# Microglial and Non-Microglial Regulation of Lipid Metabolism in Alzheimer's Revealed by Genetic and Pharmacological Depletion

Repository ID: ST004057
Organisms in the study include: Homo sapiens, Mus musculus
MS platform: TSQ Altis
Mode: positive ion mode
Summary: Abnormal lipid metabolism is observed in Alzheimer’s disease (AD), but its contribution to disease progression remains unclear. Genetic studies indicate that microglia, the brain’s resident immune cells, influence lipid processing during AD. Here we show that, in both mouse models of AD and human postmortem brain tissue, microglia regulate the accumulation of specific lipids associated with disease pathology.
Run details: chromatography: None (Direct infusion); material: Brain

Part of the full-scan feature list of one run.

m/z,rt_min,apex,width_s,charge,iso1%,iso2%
924.2,0.95,2.6e5,250,-,-,-
934.4,0.95,2.2e5,9,-,-,-
978.7,0.95,2.2e5,248,-,-,-
970.9,0.95,2.1e5,252,-,-,-
915.5,0.96,2.5e5,255,-,-,-
953.8,0.96,2.4e5,247,-,-,-
903.1,0.96,2.3e5,255,-,-,-
985.6,0.96,2.3e5,251,-,-,-
988.1,0.96,2.1e5,254,-,-,-
572.6,0.96,2.0e5,3,-,-,-
958.7,0.96,1.9e5,247,-,-,-
905.3,0.96,1.8e5,261,-,-,-
981.9,0.96,1.7e5,262,-,-,-
639.9,0.97,2.6e5,255,-,-,-
866.7,0.97,2.5e5,3,-,-,-
970.5,0.97,2.3e5,270,-,-,-
648.6,0.97,2.0e5,12,-,-,-
837.0,0.97,2.0e5,3,-,-,-
728.1,0.98,2.6e5,259,-,-,-
665.3,0.98,2.5e5,264,-,-,-
885.4,0.98,2.4e5,264,-,-,-
886.2,0.98,2.2e5,246,-,-,-
896.1,0.98,2.1e5,243,-,-,-
982.5,0.98,2.0e5,254,-,-,-
987.2,0.98,1.9e5,283,-,-,-
584.9,0.98,1.9e5,5,-,-,-
863.8,0.98,1.7e5,243,-,-,-
893.5,0.99,2.6e5,256,-,-,-
690.5,0.99,2.6e5,258,-,-,-
898.9,0.99,2.5e5,245,-,-,-
558.3,0.99,2.5e5,7,-,-,-
936.7,0.99,2.4e5,252,-,-,-
880.2,0.99,2.3e5,246,-,-,-
613.1,0.99,2.3e5,4,-,-,-
585.3,0.99,2.3e5,6,-,-,-
941.3,0.99,2.2e5,246,-,-,-
872.0,0.99,2.1e5,245,-,-,-
943.2,0.99,1.8e5,249,-,-,-
698.9,0.99,1.5e5,244,-,-,-
882.8,1.00,2.6e5,249,-,-,-
623.9,1.00,2.5e5,253,-,-,-
649.9,1.00,2.5e5,262,-,-,-
831.8,1.00,2.4e5,245,-,-,-
918.3,1.00,2.4e5,248,-,-,-
658.9,1.00,2.4e5,257,-,-,-
809.9,1.00,2.3e5,244,-,-,-
938.3,1.00,2.3e5,253,-,-,-
685.9,1.00,2.2e5,250,-,-,-
988.7,1.00,2.2e5,256,-,-,-
959.6,1.00,2.0e5,246,-,-,-
969.8,1.00,1.9e5,246,-,-,-
955.5,1.00,1.9e5,251,-,-,-
998.5,1.00,1.8e5,247,-,-,-
864.8,1.00,1.8e5,256,-,-,-
751.8,1.00,2.6e5,246,-,-,-
653.7,1.00,2.6e5,244,-,-,-
616.0,1.00,2.5e5,270,-,-,-
925.1,1.00,2.3e5,258,1,81,-
830.1,1.00,2.2e5,249,-,-,-
934.9,1.00,1.7e5,244,-,-,-
647.1,5.02,2.6e5,258,-,-,-
867.8,5.02,2.0e5,253,-,-,-
950.1,5.02,1.4e5,245,-,-,-
626.7,5.03,2.4e5,254,-,-,-
627.7,5.03,2.2e5,248,-,-,-
622.4,5.04,2.4e5,261,-,-,-
829.5,5.04,2.3e5,255,-,-,-
898.1,5.04,2.3e5,14,-,-,-
944.5,5.04,2.2e5,245,-,-,-
704.7,5.04,2.1e5,257,-,-,-
994.4,5.04,2.1e5,252,-,-,-
856.1,5.04,1.7e5,244,-,-,-
776.8,5.06,2.3e5,5,-,-,-
612.7,5.06,2.2e5,6,-,-,-
706.8,5.06,2.0e5,6,-,-,-
992.0,5.06,1.7e5,249,1,79,-
703.0,5.07,2.3e5,6,-,-,-
675.7,5.07,2.3e5,252,-,-,-
886.5,5.07,2.2e5,253,-,-,-
997.2,5.07,1.9e5,251,-,-,-
958.4,5.07,1.7e5,259,-,-,-
919.4,5.07,1.2e5,4,-,-,-
904.7,5.08,2.1e5,21,-,-,-
733.7,5.10,2.5e5,14,-,-,-
685.1,5.10,2.4e5,6,-,-,-
715.5,5.10,2.4e5,7,-,-,-
671.6,5.10,1.7e5,7,-,-,-
861.8,5.10,1.7e5,18,-,-,-
842.7,5.11,2.6e5,254,-,-,-
991.4,5.11,2.4e5,11,-,-,-
967.5,5.11,2.2e5,265,-,-,-
894.1,5.11,2.2e5,6,-,-,-
982.3,5.11,1.3e5,10,-,-,-
688.6,5.12,2.6e5,257,-,-,-
687.9,5.12,2.5e5,9,-,-,-
717.8,5.12,2.3e5,10,-,-,-
670.9,5.12,2.2e5,251,-,-,-
919.0,5.12,1.5e5,5,-,-,-
965.2,5.12,1.5e5,17,-,-,-
752.2,5.14,2.6e5,6,-,-,-
969.4,5.14,2.4e5,4,-,-,-
620.1,5.14,2.3e5,9,-,-,-
968.4,5.14,2.2e5,259,-,-,-
901.1,5.14,2.2e5,254,-,-,-
729.4,5.14,2.2e5,5,-,-,-
629.8,5.14,2.1e5,13,-,-,-
972.3,5.14,2.0e5,260,-,-,-
960.3,5.14,1.9e5,10,-,-,-
905.6,5.14,1.7e5,286,-,-,-
968.2,5.14,1.6e5,35,-,-,-
980.8,5.14,1.3e5,8,-,-,-
955.0,5.14,1.3e5,14,-,-,-
875.6,5.15,1.9e5,14,-,-,-
908.8,5.15,1.7e5,4,-,-,-
829.2,5.15,1.6e5,5,-,-,-
623.0,5.16,2.4e5,11,-,-,-
604.2,5.16,2.4e5,276,-,-,-
975.2,5.16,2.2e5,9,1,93,-
861.0,5.16,1.9e5,6,-,-,-
877.0,5.16,1.8e5,8,-,-,-
985.2,5.16,1.2e5,9,-,-,-
858.1,5.18,2.2e5,6,-,-,-
700.7,5.18,1.8e5,6,-,-,-
989.2,5.18,1.6e5,10,-,-,-
985.9,5.18,1.6e5,5,-,-,-
969.8,5.18,1.2e5,8,-,-,-
641.6,5.19,2.6e5,11,-,-,-
979.9,5.19,1.6e5,9,-,-,-
860.0,5.19,1.3e5,9,-,-,-
828.7,5.20,2.3e5,6,-,-,-
961.2,5.20,1.6e5,11,-,-,-
994.0,5.20,1.2e5,7,-,-,-
649.5,5.22,2.5e5,6,-,-,-
949.3,5.22,2.4e5,7,-,-,-
772.8,5.22,2.2e5,16,-,-,-
880.7,5.22,2.0e5,4,-,-,-
887.5,5.22,1.9e5,273,-,-,-
941.4,5.22,1.8e5,11,-,-,-
867.5,5.22,1.8e5,5,-,-,-
838.2,5.23,2.6e5,3,-,-,-
868.4,5.23,2.6e5,28,-,-,-
689.4,5.23,2.6e5,269,-,-,-
635.6,5.23,2.5e5,8,-,-,-
668.8,5.23,2.4e5,16,-,-,-
624.4,5.23,2.2e5,258,-,-,-
702.0,5.23,2.0e5,10,-,-,-
957.1,5.23,1.9e5,11,-,-,-
907.9,5.23,1.8e5,29,-,-,-
983.0,5.23,1.3e5,6,-,-,-
995.6,5.24,2.6e5,17,-,-,-
893.2,5.24,2.6e5,21,1,78,-
644.9,5.24,2.5e5,6,-,-,-
678.0,5.24,2.3e5,8,-,-,-
784.9,5.24,2.0e5,10,-,-,-
980.4,5.24,1.8e5,8,-,-,-
994.7,5.24,1.5e5,10,-,-,-
897.2,5.24,1.4e5,3,-,-,-
953.1,5.24,1.2e5,6,-,-,-
775.9,5.26,2.5e5,9,-,-,-
668.2,5.26,2.4e5,11,-,-,-
676.9,5.26,2.1e5,6,-,-,-
937.2,5.26,2.1e5,10,-,-,-
871.2,5.26,1.9e5,5,-,-,-
973.4,5.26,1.7e5,9,-,-,-
976.5,5.26,1.6e5,10,-,-,-
991.9,5.26,1.4e5,4,-,-,-
941.8,5.27,2.1e5,18,-,-,-
772.1,5.27,2.0e5,13,-,-,-
938.6,5.27,2.0e5,15,-,-,-
646.9,5.28,2.6e5,15,-,-,-
718.2,5.28,2.6e5,12,-,-,-
667.8,5.28,2.3e5,21,-,-,-
870.7,5.28,2.2e5,13,-,-,-
934.5,5.28,2.0e5,22,-,-,-
852.9,5.28,1.9e5,9,-,-,-
673.8,5.28,1.6e5,3,-,-,-
975.6,5.28,1.4e5,5,-,-,-
875.2,5.30,1.8e5,18,-,-,-
884.1,5.30,1.4e5,3,-,-,-
909.3,5.31,2.5e5,42,-,-,-
720.6,5.31,2.1e5,30,-,-,-
980.8,5.31,1.7e5,15,-,-,-
988.9,5.31,1.2e5,5,-,-,-
690.9,5.32,2.4e5,10,-,-,-
665.8,5.32,2.2e5,8,-,-,-
892.2,5.32,2.0e5,18,-,-,-
644.4,5.32,1.9e5,6,-,-,-
610.6,5.32,1.8e5,15,-,-,-
648.6,5.32,1.3e5,5,-,-,-
660.2,5.34,2.6e5,33,-,-,-
602.4,5.34,2.3e5,19,-,-,-
971.9,5.34,1.7e5,26,-,-,-
939.0,5.34,1.1e5,6,-,-,-
736.3,5.35,2.6e5,8,-,-,-
942.8,5.35,1.8e5,11,-,-,-
857.0,5.35,1.7e5,8,-,-,-
874.0,5.35,1.3e5,7,-,-,-
709.4,5.36,2.5e5,35,-,-,-
821.0,5.36,2.3e5,7,-,-,-
706.5,5.36,2.2e5,42,-,-,-
